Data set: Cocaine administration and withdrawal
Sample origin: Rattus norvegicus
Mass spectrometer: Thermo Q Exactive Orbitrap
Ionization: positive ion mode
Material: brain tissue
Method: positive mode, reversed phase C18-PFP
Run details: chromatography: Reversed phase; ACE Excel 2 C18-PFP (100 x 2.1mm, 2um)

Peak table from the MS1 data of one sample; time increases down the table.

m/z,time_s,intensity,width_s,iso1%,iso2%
177.0,235,4.6e4,55,-,-
797.0,235,4.6e4,3,58,-
840.0,235,4.2e4,2,-,-
821.5,235,3.9e4,5,-,-
101.2,235,3.7e4,15,-,-
859.4,235,3.6e4,5,-,-
979.2,235,3.1e4,3,51,-
905.6,235,2.9e4,4,-,-
970.5,236,7.7e4,1,42,-
942.4,236,4.5e4,3,-,-
821.9,236,4.4e4,3,-,-
785.5,236,4.3e4,3,-,-
967.7,236,4.3e4,4,77,-
919.4,236,3.4e4,6,-,-
980.7,236,3.2e4,6,-,-
918.5,236,2.9e4,5,-,-
902.4,236,9.0e4,2,74,-
900.2,236,8.7e4,3,-,-
986.6,236,8.0e4,2,50,-
887.1,236,7.6e4,3,-,-
892.7,236,7.4e4,3,-,-
841.8,236,6.8e4,2,72,-
904.0,236,5.4e4,4,80,-
896.5,236,5.3e4,2,-,-
916.3,236,4.8e4,4,-,-
911.6,236,4.1e4,5,-,-
526.4,236,4.0e4,3,-,-
821.0,236,3.7e4,3,-,-
317.2,236,3.7e4,3,-,-
951.1,236,2.9e4,4,-,-
525.0,237,6.4e4,2,-,-
891.0,237,6.3e4,3,59,-
897.9,237,5.1e4,5,-,-
516.3,237,4.9e4,2,-,-
895.1,237,4.9e4,4,-,-
976.6,237,4.7e4,2,-,-
973.0,237,4.4e4,7,-,-
536.0,237,4.3e4,2,-,-
855.6,237,4.0e4,2,80,-
822.8,237,3.8e4,3,-,-
893.2,237,3.7e4,3,-,-
824.4,237,3.6e4,3,-,-
858.1,237,3.3e4,7,-,-
913.3,237,3.1e4,6,63,-
837.0,237,2.9e4,6,-,-
203.1,237,5.3e4,3,-,-
779.0,237,4.7e4,2,-,-
305.1,237,4.1e4,3,-,-
858.9,237,3.7e4,2,-,-
787.7,237,3.4e4,3,-,-
225.1,237,3.0e4,7,-,-
319.2,237,2.9e4,4,-,-
483.6,237,4.1e4,3,-,-
133.2,237,4.0e4,86,-,-
242.0,238,6.3e4,3,-,-
716.6,238,3.6e4,2,-,-
547.0,239,7.5e4,2,-,-
876.5,239,4.2e4,5,52,-
548.4,239,4.0e4,2,-,-
557.8,239,3.5e4,2,-,-
538.2,239,3.5e4,2,-,-
556.0,239,7.3e4,3,-,-
298.3,239,5.8e4,3,-,-
876.0,239,3.8e4,4,-,-
428.3,239,3.5e4,3,40,-
299.2,239,3.4e4,5,-,-
340.3,240,3.4e4,4,-,-
966.3,240,3.3e4,2,-,-
773.9,240,5.8e4,3,-,-
767.9,240,4.6e4,4,-,-
936.6,240,4.3e4,4,-,-
875.6,240,3.5e4,4,-,-
787.2,240,3.2e4,3,-,-
794.2,240,3.0e4,2,-,-
580.0,241,3.9e4,2,26,-
498.4,241,2.9e4,3,-,-
568.9,241,5.7e4,2,-,-
970.9,241,5.2e4,3,-,-
951.8,241,4.8e4,4,-,-
789.1,241,4.5e4,3,71,-
391.0,241,4.4e4,4,34,-
560.4,241,4.1e4,2,-,-
334.2,241,3.4e4,2,-,-
965.2,241,2.8e4,4,-,-
957.3,242,6.0e4,3,-,-
854.2,242,3.9e4,5,-,-
959.6,242,3.3e4,6,-,-
951.2,242,4.2e4,3,-,-
870.4,242,3.0e4,7,-,-
851.7,242,3.3e4,3,86,-
850.1,243,8.8e4,3,-,-
852.3,243,7.3e4,3,-,-
842.1,243,3.3e4,4,-,-
268.5,243,3.2e4,4,-,-
834.6,243,2.9e4,2,-,-
953.0,243,2.9e4,6,50,-
871.5,243,2.8e4,6,-,-
599.4,243,1.3e5,2,-,-
405.7,243,9.4e4,2,13,-
815.9,243,5.6e4,3,-,-
